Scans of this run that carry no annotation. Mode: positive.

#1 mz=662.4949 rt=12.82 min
HIGH, > 40 %: 662.4952
MID, 10–40 %: 420.3073 / 421.3076 / 550.3709
LOW, ≤ 10 %: 171.1114 / 308.1816 / 337.1687 / 422.3023 / 438.2443 / 438.3093 / 449.2906 / 506.3477 / 551.3767 / 658.5054 / 659.4654 / 660.4735 / 660.5988

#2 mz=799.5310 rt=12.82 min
HIGH, > 40 %: 799.5330
MID, 10–40 %: 497.3053 / 543.2928
LOW, ≤ 10 %: 173.0728 / 317.1094 / 478.9903 / 498.3150 / 629.4131 / 647.4483 / 648.4671 / 649.4629 / 797.5097 / 797.6796 / 797.7855

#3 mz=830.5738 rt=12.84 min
HIGH, > 40 %: 828.5585 / 830.5720
MID, 10–40 %: 277.1078 / 295.1172 / 770.5494
LOW, ≤ 10 %: 249.1107 / 288.1566 / 300.1612 / 304.1566 / 306.1687 / 316.1544 / 328.1509 / 332.1452 / 334.1632 / 374.1589 / 656.4106 / 658.4277 / 716.4315 / 718.4547 / 719.4540 / 768.5381 / 771.5575

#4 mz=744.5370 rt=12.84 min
HIGH, > 40 %: 709.3830 / 742.5230 / 744.5366
MID, 10–40 %: 251.0900 / 380.3197 / 630.3935 / 632.4142
LOW, ≤ 10 %: 205.0812 / 207.1330 / 308.1534 / 352.1666 / 372.2619 / 444.1922 / 460.2812 / 495.2933 / 518.2756 / 520.2860 / 575.3552 / 633.4131 / 684.5286 / 687.4615 / 741.6049

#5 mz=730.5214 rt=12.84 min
HIGH, > 40 %: 239.0913 / 279.0847 / 391.2808 / 561.3447 / 730.5237
MID, 10–40 %: 187.0716 / 193.0826 / 233.0816 / 237.0771 / 251.0919 / 261.0818 / 280.0918 / 294.1318 / 297.0960 / 353.1534 / 392.2827 / 477.3116 / 621.3689 / 673.4614 / 727.5115 / 728.0042 / 728.5073

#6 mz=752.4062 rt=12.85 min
HIGH, > 40 %: 709.3810 / 710.3821 / 711.3796
MID, 10–40 %: 712.3807
LOW, ≤ 10 %: 219.0666 / 252.0954 / 253.0745 / 253.1069 / 381.1532 / 383.2078 / 495.3050 / 631.4221 / 693.3510 / 694.3509 / 695.3465 / 713.3835 / 748.5024 / 749.5126 / 749.6224 / 750.4075 / 750.5171 / 752.3967

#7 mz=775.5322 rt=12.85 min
HIGH, > 40 %: 775.5312
MID, 10–40 %: 146.1189 / 188.0545 / 663.4093 / 773.5841
LOW, ≤ 10 %: 168.0622 / 186.0437 / 313.2697 / 333.1082 / 338.1334 / 491.2518 / 533.2722 / 664.4139 / 717.5340 / 719.4869 / 772.6749 / 773.3107 / 773.5259 / 773.6943

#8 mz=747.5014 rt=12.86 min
HIGH, > 40 %: 709.3805 / 710.3812 / 747.5010
MID, 10–40 %: 251.0902 / 575.3544 / 711.3782 / 744.5359 / 745.5402
LOW, ≤ 10 %: 205.0838 / 206.0893 / 223.0954 / 233.0798 / 252.0928 / 269.1023 / 463.2291 / 632.4089 / 635.3752 / 687.4772 / 688.4839 / 693.3502 / 712.3811 / 743.5258

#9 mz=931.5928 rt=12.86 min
HIGH, > 40 %: 931.5927
MID, 10–40 %: 503.2432 / 521.2515 / 565.2423 / 566.2817 / 593.2743 / 594.2807 / 607.2548 / 608.2549 / 653.2972 / 654.3010 / 929.6412
LOW, ≤ 10 %: 217.1053 / 377.1547 / 566.2454 / 567.2848 / 591.2457 / 595.2718 / 637.2646 / 655.2892 / 869.6133 / 885.5543

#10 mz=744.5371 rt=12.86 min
HIGH, > 40 %: 251.0912 / 709.3800 / 742.5220 / 744.5353
MID, 10–40 %: 187.0765 / 205.0849 / 206.0862 / 223.0936 / 233.0813 / 252.0948 / 269.0999 / 308.1500 / 463.2308 / 575.3555 / 576.3619 / 630.3964 / 632.4082 / 635.3735 / 687.4799 / 688.4872
LOW, ≤ 10 %: 636.3880 / 684.5038

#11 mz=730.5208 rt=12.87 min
HIGH, > 40 %: 730.5226
MID, 10–40 %: 251.0893 / 294.1339 / 305.1750 / 391.2851 / 477.3164 / 478.3162 / 727.5096 / 728.0034
LOW, ≤ 10 %: 108.0790 / 202.1127 / 220.1307 / 230.1173 / 248.1286 / 279.0884 / 392.2870 / 417.2986 / 479.3315 / 558.3704 / 647.4536 / 651.5024 / 728.5251

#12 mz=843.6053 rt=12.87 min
HIGH, > 40 %: 843.6069
MID, 10–40 %: 217.1061 / 323.1633 / 565.2374 / 783.5849 / 785.5912
LOW, ≤ 10 %: 119.0901 / 120.0810 / 136.1134 / 193.1358 / 295.1593 / 436.2844 / 503.2380 / 521.2567 / 537.3524 / 566.2387 / 649.4713 / 732.4807 / 784.5810 / 788.5912 / 841.5682 / 841.6286

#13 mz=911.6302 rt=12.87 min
HIGH, > 40 %: 577.2794 / 591.2611 / 911.6277
MID, 10–40 %: 255.2325 / 369.2165 / 372.1862 / 415.2306 / 416.2161 / 477.3104 / 515.2477 / 531.2394 / 549.2501 / 559.2347 / 560.2286 / 578.2910 / 592.2563 / 637.2990 / 747.5095 / 856.5801 / 869.5629 / 908.5230 / 909.6354

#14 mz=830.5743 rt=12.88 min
HIGH, > 40 %: 830.5728
MID, 10–40 %: 334.1640 / 770.5529 / 828.5591
LOW, ≤ 10 %: 260.1656 / 270.1510 / 277.1078 / 288.1591 / 295.1169 / 306.1680 / 316.1519 / 328.1493 / 332.1495 / 352.1816 / 658.4259 / 661.4026 / 710.5323 / 711.5349 / 718.4545 / 719.4575 / 768.5406 / 771.5543

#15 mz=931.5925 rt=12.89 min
HIGH, > 40 %: 931.5941
MID, 10–40 %: 503.2427 / 521.2570 / 565.2440 / 593.2771 / 594.2804 / 607.2521 / 653.2985 / 654.3002 / 928.6068 / 929.6194
LOW, ≤ 10 %: 326.1901 / 566.2596 / 567.2477 / 579.2654 / 595.2843 / 606.2477 / 608.2614 / 610.2359 / 655.3021 / 799.5405 / 887.5281

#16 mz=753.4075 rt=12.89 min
HIGH, > 40 %: 709.3802 / 710.3830 / 711.3807 / 712.3829
MID, 10–40 %: 713.3845 / 749.5126
LOW, ≤ 10 %: 251.0914 / 269.0945 / 381.1534 / 493.2903 / 649.4563 / 653.3155 / 655.3231 / 693.3470 / 694.3571 / 695.3516 / 696.3541 / 714.3868 / 750.4125 / 750.5197 / 751.4097 / 751.5152

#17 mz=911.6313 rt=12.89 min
HIGH, > 40 %: 577.2789 / 591.2598 / 592.2632 / 911.6337
MID, 10–40 %: 255.2311 / 341.2235 / 369.2226 / 376.1903 / 378.1834 / 516.2469 / 531.2384 / 559.2299 / 560.2457 / 572.3929 / 573.4077 / 578.2935 / 636.2941 / 637.2963 / 638.3053 / 639.2741 / 747.4995 / 869.5540

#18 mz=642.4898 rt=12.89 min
HIGH, > 40 %: 139.0717 / 193.0495 / 213.0768 / 235.0665 / 309.1346 / 327.1441 / 423.2046 / 535.3227
MID, 10–40 %: 95.0846 / 135.0808 / 167.0720 / 181.0514 / 207.0676 / 300.1856 / 343.2122 / 456.3412 / 495.3385 / 496.3322 / 551.3971 / 567.4562 / 625.4424 / 639.5948

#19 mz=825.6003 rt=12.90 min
HIGH, > 40 %: 334.1655 / 352.1743 / 658.4237 / 770.5533 / 825.5906
MID, 10–40 %: 244.1695 / 260.1638 / 270.1456 / 272.1613 / 288.1574 / 316.1567 / 332.1463 / 335.1718 / 346.1679 / 374.1620 / 389.1959 / 464.2811 / 658.4905 / 710.5325 / 768.5358 / 771.5517 / 823.5406

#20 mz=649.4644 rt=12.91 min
HIGH, > 40 %: 647.4496 / 649.4643
MID, 10–40 %: 213.0760 / 477.3199 / 535.3243 / 537.3367 / 589.4420
LOW, ≤ 10 %: 121.0649 / 149.0599 / 167.0691 / 177.0555 / 185.0800 / 195.0644 / 214.0797 / 305.1706 / 311.0726 / 365.1942 / 423.2014 / 478.3178 / 536.3265 / 538.3443 / 590.4487

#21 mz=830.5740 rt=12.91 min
HIGH, > 40 %: 830.5752
MID, 10–40 %: 277.1091 / 288.1579 / 334.1647 / 770.5532 / 828.5552
LOW, ≤ 10 %: 260.1591 / 295.1201 / 306.1717 / 316.1554 / 332.1473 / 335.1702 / 337.1247 / 352.1756 / 544.2841 / 656.4147 / 658.4233 / 718.4459 / 768.5344 / 771.5534 / 773.5198 / 827.6100

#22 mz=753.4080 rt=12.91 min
HIGH, > 40 %: 709.3808 / 710.3837 / 711.3803
MID, 10–40 %: 712.3823
LOW, ≤ 10 %: 252.0924 / 263.0902 / 638.3061 / 653.3141 / 654.3344 / 693.3510 / 694.3464 / 695.3487 / 696.3492 / 713.3848 / 714.3859 / 749.5125 / 750.4007 / 750.5146 / 751.4057 / 751.5175

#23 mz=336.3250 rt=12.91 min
HIGH, > 40 %: 336.3261
MID, 10–40 %: 334.3112
LOW, ≤ 10 %: 103.0425 / 137.1293 / 184.9927 / 294.3159 / 334.1506

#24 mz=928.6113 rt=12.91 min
HIGH, > 40 %: 928.6114
MID, 10–40 %: 344.1842 / 372.1820 / 503.2446 / 565.2434 / 566.2436 / 593.2770 / 594.2792 / 653.2983 / 869.5964
LOW, ≤ 10 %: 326.1729 / 345.1952 / 390.1891 / 521.2536 / 566.2847 / 595.2773 / 606.2508 / 607.2552 / 654.2957 / 799.5599 / 816.4814 / 868.6014

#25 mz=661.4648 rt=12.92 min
HIGH, > 40 %: 661.4620
MID, 10–40 %: 269.0987 / 390.2444 / 477.3191 / 489.3163 / 507.3202 / 658.4897 / 659.4509 / 659.4952 / 659.5422
LOW, ≤ 10 %: 123.0435 / 138.0616 / 188.0604 / 308.1564 / 309.1482 / 338.2205 / 372.2488 / 378.2005 / 478.3283 / 490.3245 / 549.3406 / 603.4565

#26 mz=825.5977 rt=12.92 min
HIGH, > 40 %: 334.1683 / 825.5916
MID, 10–40 %: 146.1165 / 242.1512 / 251.0934 / 288.1566 / 289.1697 / 306.1670 / 314.1380 / 316.1526 / 332.1501 / 335.1731 / 343.1910 / 352.1737 / 374.1552 / 477.3206 / 486.3575 / 656.4124 / 658.4384 / 718.4514 / 768.5399 / 770.5514

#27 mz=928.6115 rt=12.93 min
HIGH, > 40 %: 928.6130
MID, 10–40 %: 344.1854 / 372.1764 / 390.1935 / 593.2753 / 653.2928
LOW, ≤ 10 %: 326.1724 / 345.1829 / 354.1721 / 408.2014 / 565.2429 / 566.2531 / 594.2778 / 607.2546 / 608.2639 / 654.2969 / 757.4675 / 808.5674 / 868.5878 / 869.5892 / 870.6083 / 925.5428

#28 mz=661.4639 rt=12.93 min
HIGH, > 40 %: 661.4628
MID, 10–40 %: 549.3447 / 659.4777
LOW, ≤ 10 %: 225.0769 / 263.1295 / 269.0984 / 270.1052 / 273.0743 / 325.0899 / 326.1551 / 358.2182 / 404.2290 / 407.2767 / 437.2203 / 477.3169 / 489.3211 / 490.3251 / 550.3336 / 601.4435 / 658.5071 / 658.6749 / 659.3929

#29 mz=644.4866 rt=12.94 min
HIGH, > 40 %: 213.0735 / 390.2490 / 391.2844 / 535.3251 / 644.4818
MID, 10–40 %: 193.0505 / 195.0656 / 211.0612 / 212.0630 / 293.0654 / 303.1567 / 343.2101 / 391.2479 / 423.1995 / 453.3199 / 475.2960 / 477.3185 / 536.3268 / 537.3411 / 591.3824 / 641.3380 / 642.4726

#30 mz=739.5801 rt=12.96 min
HIGH, > 40 %: 251.0920 / 262.1395 / 269.1017 / 308.1488 / 572.3938 / 684.5186
MID, 10–40 %: 205.0868 / 216.1365 / 244.1285 / 270.1054 / 280.1562 / 288.1228 / 290.1413 / 306.1356 / 381.2287 / 438.2890 / 460.2639 / 493.3485 / 630.4026 / 632.4162 / 682.5108 / 736.6150

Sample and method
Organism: Cyanobacteria
Mass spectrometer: maXis
Preparation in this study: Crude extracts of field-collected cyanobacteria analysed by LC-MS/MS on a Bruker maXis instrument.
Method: maXis LC-MS/MS
Material: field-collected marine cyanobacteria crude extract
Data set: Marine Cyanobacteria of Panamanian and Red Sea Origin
